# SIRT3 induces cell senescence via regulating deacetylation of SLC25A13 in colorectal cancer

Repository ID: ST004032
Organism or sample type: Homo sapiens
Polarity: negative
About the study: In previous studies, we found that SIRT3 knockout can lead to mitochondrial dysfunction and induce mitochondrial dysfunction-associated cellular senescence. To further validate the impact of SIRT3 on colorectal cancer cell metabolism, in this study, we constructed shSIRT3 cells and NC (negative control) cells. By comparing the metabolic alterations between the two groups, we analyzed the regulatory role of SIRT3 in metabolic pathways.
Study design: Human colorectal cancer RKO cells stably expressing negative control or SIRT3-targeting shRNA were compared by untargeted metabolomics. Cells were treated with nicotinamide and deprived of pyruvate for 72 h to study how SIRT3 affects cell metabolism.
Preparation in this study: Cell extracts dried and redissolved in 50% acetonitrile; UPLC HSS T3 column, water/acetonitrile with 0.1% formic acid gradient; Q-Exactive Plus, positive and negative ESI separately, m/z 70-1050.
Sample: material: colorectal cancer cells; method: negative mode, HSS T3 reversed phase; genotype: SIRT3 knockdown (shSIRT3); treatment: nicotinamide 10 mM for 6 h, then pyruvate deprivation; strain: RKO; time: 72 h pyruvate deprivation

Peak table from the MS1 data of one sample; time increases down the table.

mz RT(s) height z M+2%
312.9277 62 5.0e5 - -
227.9822 62 4.5e5 - -
430.8889 62 4.1e5 - -
283.9439 62 4.1e5 - -
290.0353 62 4.0e5 - -
280.0344 62 4.0e5 - -
554.8204 62 3.8e5 - -
286.7710 62 3.6e5 - -
436.9380 62 3.4e5 - -
330.8780 62 3.0e5 - -
342.8733 62 2.9e5 - -
284.7738 62 2.8e5 - -
336.0497 63 1.3e6 - -
310.8626 63 7.8e5 - -
254.9011 63 7.6e5 - -
396.8413 63 6.8e5 - -
332.7971 63 6.8e5 - -
293.8548 63 6.6e5 - -
452.8028 63 6.3e5 - -
387.0085 63 5.7e5 - -
295.8519 63 5.1e5 - -
286.8184 63 4.9e5 - -
153.8668 63 4.6e5 - -
470.9072 63 4.4e5 - -
312.8597 63 4.4e5 - -
230.8567 63 4.1e5 - -
318.8754 63 3.8e5 - -
374.9380 63 3.8e5 - -
498.9383 63 3.6e5 - -
357.9464 63 3.5e5 - -
468.8810 63 3.5e5 - -
345.9438 63 3.4e5 - -
307.0325 63 3.4e5 - -
410.8182 63 3.3e5 - -
238.9926 63 3.1e5 - -
450.7587 63 3.0e5 - -
380.0349 63 2.9e5 - -
514.8027 63 2.8e5 - -
80.9730 64 1.9e6 - -
252.9040 64 1.7e6 - -
